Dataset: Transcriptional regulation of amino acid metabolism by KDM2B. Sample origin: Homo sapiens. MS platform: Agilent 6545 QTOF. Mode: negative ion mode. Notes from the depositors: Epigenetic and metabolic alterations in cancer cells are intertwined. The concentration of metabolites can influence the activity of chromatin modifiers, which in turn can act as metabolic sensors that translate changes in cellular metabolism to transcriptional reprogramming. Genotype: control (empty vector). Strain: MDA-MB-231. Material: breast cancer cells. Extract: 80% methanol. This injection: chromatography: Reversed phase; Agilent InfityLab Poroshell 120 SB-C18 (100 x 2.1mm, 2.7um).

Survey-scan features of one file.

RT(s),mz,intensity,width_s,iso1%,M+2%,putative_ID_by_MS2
129,641.133,4.0e5,5,28,8,
131,117.018,1.3e7,5,4,1,
132,218.066,5.0e5,6,-,-,
133,148.006,6.3e5,6,-,-,
134,303.084,3.8e6,5,12,2,
134,246.017,4.5e5,5,8,-,
134,325.065,3.9e5,5,11,-,
136,197.807,1.8e6,6,2,50,
136,195.810,1.4e6,6,2,-,
139,342.074,7.8e5,5,12,4,
140,320.092,9.2e6,5,12,4,
140,191.019,3.9e5,6,6,-,
141,130.050,6.4e6,5,6,1,
141,88.039,7.7e5,4,-,-,
145,321.049,5.6e5,5,10,-,
146,383.114,4.8e6,4,15,4,
146,419.092,8.4e5,4,15,38,C14H20N6O5S [M+Cl]-
147,197.807,8.9e5,6,3,47,
147,195.810,7.0e5,6,2,-,
151,130.086,2.3e6,6,7,-,
151,218.066,2.5e6,5,9,1,
151,200.056,1.7e6,5,8,-,
151,159.010,4.9e5,129,-,-,
151,175.041,4.3e5,42,-,-,
155,190.071,6.8e5,5,-,-,
158,161.045,7.9e5,6,6,-,
158,252.088,5.3e5,5,13,-,
160,197.807,1.7e6,9,2,48,
160,195.810,1.4e6,9,3,-,
165,378.098,2.0e7,5,15,4,
165,757.202,5.1e5,4,32,12,
166,400.079,9.1e5,6,14,4,
166,259.130,3.9e5,5,12,-,
170,103.039,5.4e5,6,-,-,
173,292.140,9.3e5,16,12,2,
174,320.092,7.6e5,4,11,-,
175,162.022,5.4e5,5,-,-,
178,267.074,1.8e7,5,11,1,
178,303.050,2.2e6,5,10,31,
178,535.155,6.9e5,3,20,5,C20H23N8O10-
178,335.061,5.7e5,4,14,-,
179,312.095,6.1e5,5,-,-,
180,282.084,1.8e6,4,10,-,
181,259.130,4.5e5,4,12,-,
182,664.119,1.3e6,5,25,6,
182,249.055,4.6e5,5,-,-,
184,192.033,5.3e6,5,6,5,C6H10NO4S-
187,360.087,2.2e6,4,14,4,
195,202.072,5.0e5,5,9,-,
196,200.056,8.0e5,5,8,-,
202,131.034,1.1e6,5,5,-,
202,348.088,9.4e5,4,12,4,
203,202.108,5.6e5,5,10,-,
208,197.807,1.6e6,61,-,-,
208,195.810,1.3e6,60,3,-,
208,199.804,8.1e5,61,-,-,
209,115.039,4.2e6,6,6,-,
215,147.967,1.3e6,5,-,-,
216,392.114,4.3e5,4,14,4,
216,462.067,4.8e5,4,16,3,C14H18N5O11P [M-H]-
222,192.033,1.5e6,5,6,-,
224,202.108,5.7e5,4,9,-,C9H16NO4-
224,174.955,4.2e5,59,-,-,
224,190.928,5.0e5,42,-,-,
228,245.114,4.4e5,5,12,-,
229,378.098,7.3e5,4,13,4,
230,232.058,5.9e5,6,10,-,
230,164.071,1.0e7,5,10,-,
230,101.004,5.3e5,183,-,-,
230,145.030,4.8e5,169,-,-,
230,218.030,4.3e5,5,-,-,
231,177.020,8.3e5,167,4,-,
234,489.130,1.2e6,4,19,3,
243,131.034,5.6e5,5,6,-,
244,217.119,6.1e5,4,-,-,
246,432.108,1.9e6,5,17,3,C16H22N3O9S-
246,244.130,8.6e5,4,10,-,
247,541.161,6.9e5,5,24,4,
249,326.125,8.2e5,8,17,3,
249,279.135,3.8e5,4,-,-,Val-Tyr; C14H20N2O4 [M-H]-
256,131.034,4.1e5,6,6,-,
259,201.124,1.4e6,4,10,-,
260,235.108,7.4e5,4,-,-,
261,195.031,8.5e5,229,-,-,
262,481.108,4.4e5,4,19,8,
263,187.108,3.9e5,4,7,-,
266,231.135,5.6e5,4,11,-,
266,432.108,4.8e5,4,19,3,
269,491.183,4.0e5,5,20,-,
271,259.130,1.5e6,5,13,-,
272,218.103,7.8e7,4,10,1,C9H17NO5 [M-H]-
272,437.214,1.2e7,3,20,4,C18H33N2O10-
272,254.080,4.2e6,5,11,29,
272,286.091,8.9e5,5,9,-,
272,332.097,6.5e5,4,15,-,C11H17F3NO7-
272,146.081,5.8e5,4,-,-,
272,244.099,5.7e5,4,-,-,
272,281.099,5.3e5,4,10,-,
272,316.080,5.2e5,4,-,-,
272,445.199,4.3e5,3,24,20,
272,459.196,3.9e5,3,22,-,C18H32N2NaO10-
273,378.945,8.2e5,5,11,99,
274,91.002,4.2e6,703,3,-,
274,197.807,1.7e6,58,-,-,
274,195.810,1.5e6,59,-,-,
274,199.804,8.0e5,59,-,-,
274,245.114,7.9e5,4,12,-,C10H17N2O5-
276,360.087,4.0e5,4,16,5,
281,491.183,5.8e5,4,21,2,
281,231.044,3.9e5,5,10,-,
287,176.037,3.9e5,5,-,-,
293,251.104,5.0e5,4,14,-,
294,236.093,1.2e6,4,12,1,
299,117.054,8.2e5,5,5,-,
302,203.082,1.3e7,5,13,-,
302,407.172,2.2e6,3,23,4,C22H23N4O4-
302,271.070,6.1e5,5,11,-,C12H12N2NaO4-
302,249.088,6.0e5,5,12,-,C12H13N2O4-
302,239.059,5.1e5,5,13,30,
302,145.050,9.9e5,4,6,-,
307,195.810,7.0e5,35,-,-,
309,199.804,4.1e5,35,-,-,
310,235.108,6.2e5,4,14,-,
311,197.807,8.1e5,35,-,-,
313,181.050,2.4e6,4,10,-,
316,265.119,4.3e5,4,14,-,C13H18N2O4 [M-H]-
322,293.115,1.3e6,4,15,2,
323,190.054,4.0e6,4,7,5,
331,375.171,7.8e5,4,16,4,
335,176.038,1.8e6,5,-,-,
335,261.128,3.9e5,3,-,-,
336,229.155,8.2e5,4,12,-,
338,342.088,2.8e6,4,12,4,C12H16N5O5S-
338,332.059,5.1e5,4,11,35,
339,259.130,5.9e5,4,-,-,
347,525.166,4.7e5,4,25,4,
349,129.055,2.6e7,6,7,1,
356,259.130,6.9e5,4,-,-,
360,525.166,5.4e5,4,23,3,
362,178.050,1.5e6,4,10,-,
371,252.088,4.4e5,4,13,-,N-Lactoyl-tyrosine (N-Lac-Tyr); C12H15NO5 [M-H]-
372,165.018,6.3e5,5,9,-,
374,129.055,2.2e7,5,7,1,
374,651.293,6.8e5,4,63,-,
379,440.133,1.7e6,4,19,3,
381,407.193,3.9e5,4,21,4,C19H27N4O6-
384,263.141,6.3e5,4,17,1,
385,232.119,4.5e6,4,10,-,C10H18NO5-
385,268.096,1.1e6,4,12,35,
385,146.081,7.7e5,4,-,-,
386,278.125,2.1e6,4,11,2,C11H20NO7-
388,96.959,5.5e5,37,-,-,
390,96.968,5.2e5,5,-,-,
390,121.028,5.1e5,7,8,-,
401,192.066,2.6e6,4,11,-,
404,188.092,8.0e5,4,8,-,
407,159.065,4.3e5,6,8,-,
409,327.135,8.2e5,4,22,-,
417,455.098,6.1e5,4,17,3,flavin mononucleotide; C17H21N4O9P [M-H]-
430,243.171,2.0e6,5,13,-,
430,165.018,7.2e5,5,9,-,
431,96.959,5.2e5,201,-,-,
436,168.988,1.6e6,9,3,2,
436,212.979,1.3e6,9,5,-,C4HF7O2 [M-H]-
450,131.070,4.0e5,5,6,-,
467,333.092,5.1e6,5,17,4,
467,289.102,4.3e6,5,16,-,
467,369.069,5.0e5,4,18,33,
471,405.252,1.1e6,4,23,3,
472,165.055,4.8e5,5,10,-,
475,277.156,2.1e6,4,15,1,
482,392.166,6.7e5,4,18,4,
483,277.156,3.9e5,4,16,2,
484,209.045,1.7e6,4,11,-,C10H9O5-
492,138.019,3.9e5,6,-,-,
505,682.773,4.4e5,4,75,-,
508,202.108,1.7e6,5,10,-,
508,173.081,1.3e6,6,8,-,C8H13O4-
520,171.065,2.3e6,4,9,-,C8H11O4-
524,236.093,9.3e5,4,13,-,N-lactoyl-phenylalanine; C12H15NO4 [M-H]-
524,371.230,3.9e5,4,16,-,
529,333.092,5.4e5,5,18,-,
551,442.267,8.2e5,4,20,3,
554,144.065,5.9e5,5,-,-,
555,379.097,8.0e5,5,19,-,C17H19N2O6S-
559,640.177,5.5e5,9,30,11,
574,307.113,9.1e6,6,16,4,
574,351.102,2.0e6,4,18,-,
575,229.134,4.0e5,5,14,-,
591,333.092,5.3e5,4,17,-,
594,553.274,5.4e5,4,26,6,
597,187.097,4.5e6,6,10,-,
602,353.049,1.7e7,5,21,4,
607,171.102,4.3e5,7,10,-,
610,454.112,8.5e6,4,22,8,
625,96.968,4.2e5,6,-,-,
627,454.112,4.9e5,5,20,8,
629,96.959,4.6e5,7,-,-,
630,298.943,3.2e6,5,4,4,
636,96.968,4.2e5,5,-,-,
